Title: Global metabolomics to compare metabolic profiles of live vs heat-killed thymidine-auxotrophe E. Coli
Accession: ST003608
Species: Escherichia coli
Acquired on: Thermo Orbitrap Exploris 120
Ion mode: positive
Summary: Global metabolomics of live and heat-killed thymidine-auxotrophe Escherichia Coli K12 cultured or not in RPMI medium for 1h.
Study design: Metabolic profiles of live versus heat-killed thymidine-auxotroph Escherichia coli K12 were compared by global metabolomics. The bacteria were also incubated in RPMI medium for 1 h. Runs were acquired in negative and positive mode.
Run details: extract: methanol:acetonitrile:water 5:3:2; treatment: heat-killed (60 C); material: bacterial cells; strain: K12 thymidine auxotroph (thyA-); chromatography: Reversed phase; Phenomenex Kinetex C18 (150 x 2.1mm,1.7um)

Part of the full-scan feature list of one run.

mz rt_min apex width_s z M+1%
121.023 4.10 4.0e4 4 - -
187.984 4.10 3.4e4 3 - -
199.181 4.10 4.3e4 4 - -
120.026 4.11 8.1e4 2 - -
223.064 4.11 3.3e4 2 - -
141.955 4.11 3.3e4 5 - -
105.520 4.11 9.3e4 3 - -
163.491 4.11 4.0e4 7 - -
127.076 4.11 3.4e4 3 - -
88.112 4.12 5.1e4 2 - -
481.726 4.12 5.0e4 2 - -
308.858 4.12 3.9e4 10 - -
250.973 4.12 3.7e4 2 - -
110.023 4.12 2.2e5 2 - -
111.541 4.12 4.7e4 6 - -
86.006 4.12 4.6e4 3 - -
193.504 4.12 4.5e4 7 - -
96.011 4.12 4.0e4 2 - -
381.800 4.12 3.6e4 3 - -
98.984 4.13 3.6e4 3 - -
120.037 4.13 6.4e4 2 - -
131.035 4.13 5.4e4 2 - -
173.959 4.13 3.8e4 2 - -
113.071 4.13 3.6e4 4 - -
112.967 4.13 3.3e4 8 - -
307.900 4.14 3.8e4 2 - -
292.867 4.14 3.8e4 5 - -
129.091 4.14 3.8e4 2 - -
89.011 4.14 8.7e4 6 - -
68.993 4.15 8.0e5 1 - -
150.996 4.15 4.7e4 3 - -
160.966 4.15 4.0e4 4 - -
79.997 4.15 3.9e4 5 - -
101.012 4.15 9.0e4 6 - -
300.921 4.15 3.6e4 3 - -
161.050 4.15 3.5e4 10 - -
171.993 4.15 9.1e5 2 - -
94.045 4.15 5.8e5 17 - -
133.975 4.15 6.9e4 5 - -
170.980 4.15 4.6e4 5 - -
89.003 4.15 4.3e4 6 - -
355.876 4.15 3.7e4 4 - -
100.014 4.16 2.1e5 3 - -
119.029 4.16 9.4e4 5 - -
173.960 4.16 4.8e4 2 - -
131.035 4.16 4.5e4 2 - -
247.468 4.16 3.8e4 1 - -
167.977 4.16 3.4e4 9 - -
191.024 4.16 3.4e4 3 - -
81.521 4.16 8.8e5 3 - -
179.991 4.16 3.3e4 3 - -
184.986 4.17 6.4e5 1 - -
94.547 4.17 5.7e4 2 - -
120.037 4.17 5.6e4 2 - -
72.937 4.17 5.3e4 2 - -
154.994 4.17 4.3e4 3 - -
288.919 4.17 3.7e4 4 - -
317.900 4.17 3.4e4 2 - -
120.026 4.17 6.4e4 6 - -
182.980 4.18 4.0e4 2 - -
369.352 4.18 3.6e4 2 - -
238.928 4.18 3.5e4 3 - -
184.985 4.19 6.1e5 1 - -
202.012 4.19 8.2e4 7 - -
181.996 4.19 8.1e4 5 - -
128.971 4.19 4.3e4 6 - -
103.050 4.19 3.9e4 6 - -
69.495 4.19 3.5e4 4 - -
73.532 4.19 1.8e5 7 - -
98.016 4.19 1.1e5 5 - -
113.071 4.19 3.4e4 4 - -
172.995 4.19 4.3e4 5 - -
98.984 4.19 3.4e4 2 - -
77.999 4.20 7.1e5 2 - -
110.023 4.20 1.5e5 4 - -
143.959 4.20 7.1e4 3 - -
175.480 4.20 5.5e4 6 - -
96.961 4.20 5.2e4 4 - -
86.006 4.20 3.5e4 2 - -
115.964 4.20 3.9e5 3 - -
110.018 4.20 1.3e5 6 - -
119.528 4.20 8.8e4 4 - -
247.468 4.20 3.6e4 4 - -
176.972 4.21 7.9e5 1 1 4
121.534 4.21 3.7e4 2 - -
172.996 4.21 4.2e4 4 - -
158.965 4.21 3.8e4 5 - -
193.999 4.21 3.8e4 2 - -
114.092 4.21 3.5e4 3 - -
90.507 4.22 6.7e5 5 - -
118.528 4.22 7.4e5 6 - -
184.986 4.22 5.3e5 2 - -
68.993 4.22 5.2e5 3 - -
101.012 4.22 6.6e4 2 - -
110.523 4.22 4.3e4 2 - -
100.033 4.22 4.2e4 3 - -
387.180 4.22 3.8e4 6 - -
169.977 4.23 4.8e5 9 - -
133.975 4.23 6.1e4 12 - -
113.966 4.23 3.8e4 2 - -
191.024 4.23 3.5e4 4 - -
171.993 4.24 7.8e5 4 - -
115.075 4.24 5.5e4 11 - -
72.937 4.24 3.5e4 5 - -
176.972 4.25 7.8e5 4 - -
141.114 4.25 5.1e5 6 - -
78.999 4.25 6.4e4 2 - -
99.015 4.25 3.3e4 7 - -
112.520 4.26 1.4e5 6 - -
91.543 4.26 3.7e4 11 - -
119.536 4.26 4.7e5 8 - -
119.029 4.26 8.7e4 5 - -
143.959 4.26 5.5e4 8 - -
101.012 4.26 5.2e4 4 - -
156.991 4.27 2.4e5 1 - -
90.507 4.28 4.6e5 2 - -
68.993 4.28 4.1e5 2 - -
185.985 4.28 4.8e4 1 - -
90.507 4.28 5.7e5 4 - -
102.509 4.28 4.7e4 4 - -
101.012 4.29 6.4e4 3 - -
159.969 4.29 8.2e5 1 - -
98.016 4.30 5.5e4 1 - -
118.528 4.30 5.5e5 2 - -
181.996 4.30 8.2e4 8 - -
82.022 4.30 5.5e4 2 - -
82.537 4.31 5.9e5 14 - -
77.999 4.31 5.7e5 4 - -
91.505 4.31 2.0e5 6 - -
98.015 4.31 5.6e4 5 - -
68.993 4.32 4.0e5 3 - -
70.013 4.32 1.5e5 5 - -
159.969 4.33 8.2e5 2 - -
176.972 4.33 6.5e5 5 - -
131.974 4.33 6.3e5 18 - -
120.037 4.33 4.7e4 5 - -
83.038 4.33 4.1e4 3 - -
185.985 4.33 3.6e4 4 - -
329.160 4.33 7.4e4 2 - -
205.045 4.33 3.6e4 2 - -
158.003 4.33 4.0e5 4 1 6
119.030 4.33 5.9e4 7 - -
186.956 4.34 8.8e5 2 - -
90.507 4.34 4.8e5 1 - -
78.500 4.34 3.4e4 3 - -
149.956 4.34 3.6e4 3 - -
118.528 4.35 6.3e5 3 - -
100.014 4.35 1.2e5 3 - -
100.510 4.35 7.6e5 2 - -
77.999 4.35 5.5e5 9 - -
81.521 4.36 9.3e5 5 - -
90.507 4.36 4.8e5 3 - -
97.515 4.37 8.6e5 4 1 2
100.510 4.38 8.2e5 2 - -
156.991 4.38 1.7e5 7 - -
100.014 4.38 1.1e5 1 - -
186.956 4.38 8.3e5 2 - -
109.023 4.38 4.4e5 3 - -
101.012 4.38 4.6e4 2 - -
119.536 4.39 3.1e5 2 - -
81.521 4.39 8.8e5 3 - -
68.993 4.39 3.2e5 2 - -
176.972 4.40 5.7e5 4 - -
70.013 4.40 1.9e5 6 - -
158.003 4.41 3.8e5 5 - -
91.505 4.41 1.4e5 2 - -
185.985 4.41 3.9e4 5 - -
184.986 4.41 3.2e5 3 - -
115.964 4.42 1.7e5 4 - -
81.521 4.42 8.6e5 2 - -
100.014 4.42 1.2e5 4 - -
101.012 4.42 3.9e4 3 - -
141.114 4.43 5.9e5 4 - -
181.996 4.43 6.4e4 6 - -
185.985 4.43 4.1e4 4 - -
97.515 4.44 8.4e5 4 - -
68.993 4.44 2.7e5 2 - -
159.969 4.44 6.9e5 4 - -
171.993 4.45 3.7e5 2 - -
184.986 4.45 3.0e5 4 - -
91.505 4.45 1.5e5 5 - -
120.037 4.45 3.6e4 4 - -
118.528 4.46 4.2e5 4 - -
102.034 4.46 8.3e5 2 - -
90.507 4.46 4.3e5 5 - -
176.972 4.46 5.1e5 3 - -
141.114 4.48 5.7e5 4 - -
119.536 4.48 2.9e5 15 - -
68.994 4.48 2.7e5 4 - -
143.959 4.48 4.0e4 2 - -
82.537 4.48 5.3e5 2 - -
77.999 4.49 4.7e5 2 - -
70.013 4.49 1.8e5 5 - -
119.536 4.49 2.8e5 1 - -
143.959 4.49 4.4e4 1 - -
90.507 4.50 4.0e5 1 - -
101.012 4.50 4.1e4 4 - -
102.034 4.50 7.2e5 3 - -
159.969 4.50 6.6e5 2 - -
81.521 4.51 8.5e5 5 - -
97.515 4.51 6.8e5 4 - -
82.537 4.51 5.5e5 2 - -
100.510 4.51 7.2e5 3 - -
112.018 4.51 6.6e5 5 - -
143.959 4.51 4.3e4 4 - -
68.993 4.51 2.7e5 2 - -
91.505 4.52 1.4e5 9 - -
186.956 4.52 6.6e5 5 - -
115.964 4.52 1.2e5 6 - -
204.967 4.52 1.2e5 8 - -
176.972 4.54 4.8e5 4 - -
77.999 4.54 4.1e5 14 - -
185.985 4.54 3.3e4 2 - -
82.537 4.54 5.4e5 2 - -
159.969 4.55 6.9e5 5 - -
118.528 4.55 3.9e5 3 - -
184.986 4.55 3.0e5 3 - -
202.078 4.55 9.1e5 14 - -
97.515 4.55 6.5e5 3 - -
100.510 4.55 6.3e5 2 - -
115.076 4.55 4.8e4 21 - -
98.016 4.55 3.3e4 3 - -
181.996 4.56 6.4e4 6 - -
184.986 4.57 2.9e5 2 - -
68.993 4.57 2.3e5 2 - -
141.114 4.58 5.7e5 6 - -
158.003 4.58 3.4e5 3 - -
82.537 4.59 5.7e5 13 - -
70.013 4.59 2.0e5 3 - -
181.996 4.59 7.3e4 1 - -
159.969 4.60 6.6e5 2 - -
184.986 4.60 2.9e5 10 - -
101.012 4.60 4.0e4 3 - -
143.959 4.61 4.6e4 6 - -
81.521 4.61 8.0e5 11 - -
176.972 4.61 4.7e5 2 - -
158.003 4.61 3.1e5 5 - -
115.964 4.61 1.0e5 3 - -
102.034 4.62 5.0e5 4 - -
181.996 4.62 8.1e4 2 - -
119.029 4.62 3.8e4 2 - -
88.509 4.63 3.4e5 13 - -
101.012 4.63 4.6e4 2 - -
159.969 4.64 6.4e5 2 - -
90.508 4.64 2.3e5 2 - -
97.515 4.64 5.6e5 5 - -
68.993 4.64 1.8e5 2 - -
186.956 4.65 6.1e5 5 - -
90.507 4.66 3.4e5 2 - -
112.520 4.66 5.1e4 8 - -
181.996 4.67 6.1e4 3 - -
185.985 4.67 3.8e4 2 - -
143.959 4.67 3.8e4 4 - -
101.011 4.68 4.1e4 4 - -
87.004 4.68 4.5e5 2 - -
118.528 4.68 3.0e5 7 - -
68.993 4.68 1.7e5 2 - -
159.969 4.69 6.2e5 3 - -
91.505 4.69 1.0e5 7 - -
181.996 4.70 6.0e4 2 - -
172.956 4.70 1.8e5 8 - -
68.994 4.71 1.6e5 2 - -
119.029 4.73 3.3e4 2 - -
159.969 4.73 6.1e5 2 - -
186.956 4.73 5.7e5 5 - -
112.520 4.74 3.3e4 1 - -
68.994 4.74 1.6e5 5 - -
181.996 4.74 5.9e4 2 - -
101.012 4.75 5.3e4 3 - -
87.004 4.75 5.1e5 15 - -
77.999 4.75 3.6e5 11 - -
202.078 4.76 8.9e5 5 - -
159.969 4.76 6.3e5 6 - -
176.972 4.76 4.2e5 6 - -
112.520 4.76 3.5e4 3 - -
143.959 4.77 4.3e4 4 - -
141.114 4.78 6.3e5 7 - -
184.986 4.78 2.5e5 6 - -
181.996 4.78 6.4e4 3 - -
81.521 4.78 7.2e5 7 - -
98.016 4.79 3.8e4 2 - -
101.012 4.80 3.5e4 4 - -
181.996 4.81 7.3e4 1 - -
90.507 4.82 2.8e5 3 - -
118.528 4.82 2.8e5 2 - -
154.990 4.83 5.2e5 3 - -
102.034 4.83 4.1e5 4 - -
202.078 4.83 8.7e5 1 - -
181.996 4.83 5.4e4 2 - -
100.510 4.84 5.3e5 1 - -
102.034 4.85 3.9e5 2 - -
68.994 4.85 1.6e5 3 - -
202.078 4.86 8.4e5 2 - -
141.114 4.86 5.7e5 2 - -
186.956 4.86 5.2e5 2 - -
143.959 4.86 3.6e4 5 - -
111.020 4.86 7.9e5 2 - -
88.509 4.87 2.5e5 7 - -
141.114 4.87 6.2e5 4 - -
102.034 4.87 3.9e5 5 - -
112.520 4.87 3.5e4 5 - -
115.075 4.87 3.4e4 2 - -
68.993 4.88 1.6e5 4 - -
143.959 4.88 3.6e4 7 - -
83.039 4.89 3.9e4 5 - -
159.969 4.89 6.1e5 6 - -
81.521 4.91 7.2e5 6 - -
99.531 4.91 2.7e5 2 - -
184.986 4.91 2.4e5 4 - -
111.021 4.92 6.9e5 2 - -
115.075 4.92 3.4e4 3 - -
176.972 4.92 3.4e5 3 - -
100.510 4.94 5.3e5 4 - -
184.986 4.94 2.2e5 2 - -
89.509 4.95 3.5e4 2 - -
99.531 4.95 2.7e5 3 - -
99.014 4.96 4.5e5 2 - -
90.507 4.96 2.1e5 2 - -
68.993 4.97 1.6e5 2 - -
97.515 4.97 4.2e5 4 - -
115.076 4.97 4.0e4 4 - -
101.012 4.98 3.3e4 4 - -
176.972 4.99 3.2e5 1 - -
